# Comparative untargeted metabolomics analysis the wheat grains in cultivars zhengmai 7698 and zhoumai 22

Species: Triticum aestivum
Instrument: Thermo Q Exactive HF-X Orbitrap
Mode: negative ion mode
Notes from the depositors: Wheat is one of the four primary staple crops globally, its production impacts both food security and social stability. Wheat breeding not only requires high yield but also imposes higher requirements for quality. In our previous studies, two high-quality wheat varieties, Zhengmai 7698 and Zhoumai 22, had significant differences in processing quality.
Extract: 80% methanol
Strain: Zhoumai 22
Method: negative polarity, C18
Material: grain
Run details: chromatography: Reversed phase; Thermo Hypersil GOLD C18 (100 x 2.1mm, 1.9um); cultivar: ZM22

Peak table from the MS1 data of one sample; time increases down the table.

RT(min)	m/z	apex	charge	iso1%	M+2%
9.37	378.918	7.7e6	-	-	-
9.37	571.289	6.7e6	-	-	-
9.37	591.193	3.8e6	1	26	-
9.37	132.922	2.4e6	-	-	-
9.37	518.250	1.7e6	-	-	-
9.37	383.292	1.4e6	-	-	-
9.37	465.340	1.4e6	-	-	-
9.37	307.189	1.4e6	-	-	-
9.38	116.927	6.1e6	-	-	-
9.38	310.931	6.1e6	-	-	-
9.38	563.344	4.5e6	-	-	-
9.38	465.309	2.1e6	1	27	-
9.38	365.231	2.0e6	1	29	-
9.38	770.499	1.7e6	1	40	-
9.38	457.333	1.4e6	-	-	-
9.39	369.205	2.4e6	1	24	-
9.39	607.422	2.0e6	1	41	-
9.40	312.254	1.5e6	-	-	-
9.41	299.259	1.9e6	-	-	-
9.44	473.292	2.0e6	1	27	-
9.45	439.249	5.2e6	1	28	-
9.45	475.190	2.8e6	-	-	-
9.46	225.222	9.4e6	1	17	-
9.46	821.118	3.0e6	1	34	-
9.46	389.246	2.5e6	1	19	29
9.46	543.178	1.8e6	-	-	-
9.46	571.434	1.3e6	-	-	-
9.47	445.369	9.3e6	1	32	6
9.47	617.155	8.1e6	1	24	6
9.47	295.189	6.6e6	1	18	-
9.47	407.175	6.0e6	1	22	-
9.47	685.142	6.0e6	1	25	8
9.47	577.424	5.1e6	1	38	-
9.47	753.130	4.6e6	1	26	-
9.47	645.412	3.2e6	1	41	-
9.47	407.202	2.9e6	1	25	-
9.47	631.495	2.9e6	1	48	-
9.47	713.399	2.9e6	1	33	-
9.47	781.387	2.6e6	1	38	-
9.47	475.162	2.4e6	1	22	-
9.47	611.137	2.1e6	1	35	-
9.47	410.273	2.1e6	-	-	-
9.47	543.150	2.1e6	-	-	-
9.47	323.223	2.0e6	-	-	-
9.47	849.374	1.9e6	1	51	-
9.47	889.105	1.6e6	1	33	-
9.47	831.505	1.6e6	1	52	-
9.47	917.361	1.5e6	1	46	-
9.47	703.114	1.4e6	-	-	-
9.47	527.408	1.4e6	-	-	-
9.48	782.496	5.7e6	-	-	-
9.48	239.071	2.5e6	-	-	-
9.48	499.151	2.2e6	1	21	-
9.48	431.163	1.8e6	-	-	-
9.48	363.176	1.6e6	-	-	-
9.48	567.139	1.5e6	-	-	-
9.48	357.159	1.3e6	-	-	-
9.48	1217.829	1.3e6	1	71	-
9.49	327.290	2.4e6	1	30	-
9.49	340.285	1.6e6	-	-	-
9.49	447.252	1.5e6	1	31	-
9.50	619.248	2.4e6	1	25	-
9.51	551.260	6.5e6	1	29	-
9.51	687.235	1.6e6	1	28	-
9.52	783.499	2.7e6	-	-	-
9.53	546.281	5.5e6	1	25	-
9.53	459.312	2.9e6	1	28	-
9.53	623.272	2.2e6	-	-	-
9.53	850.483	1.6e6	1	53	-
9.54	449.325	2.1e6	1	32	-
9.54	366.125	1.7e6	1	30	-
9.54	614.269	1.7e6	-	-	-
9.55	634.334	3.4e6	1	27	-
9.55	702.321	2.0e6	1	23	-
9.55	413.327	1.3e6	-	-	-
9.56	506.325	9.9e6	1	27	-
9.56	337.205	5.5e6	1	21	-
9.56	395.316	4.3e6	1	25	-
9.56	382.341	3.6e6	1	16	-
9.56	326.270	2.6e6	1	20	-
9.57	409.236	4.7e6	-	-	-
9.57	517.338	2.6e6	1	22	-
9.57	1061.676	1.4e6	1	67	-
9.58	397.332	6.0e6	1	28	-
9.58	606.308	1.6e6	-	-	-
9.58	530.302	6.4e6	1	27	39
9.58	1307.611	3.9e6	1	59	-
9.58	481.259	3.5e6	1	29	-
9.58	1321.890	2.9e6	1	83	52
9.58	1375.598	2.2e6	1	77	27
9.58	465.320	1.5e6	-	-	-
9.59	1171.637	8.5e6	1	62	23
9.59	880.268	7.6e6	1	44	11
9.59	1239.624	6.2e6	1	49	19
9.59	1480.942	3.2e6	1	101	47
9.59	548.297	2.6e6	1	33	-
9.59	446.289	2.6e6	1	40	-
9.59	224.069	2.5e6	-	-	-
9.59	949.259	2.3e6	1	31	-
9.59	1209.840	2.3e6	1	93	35
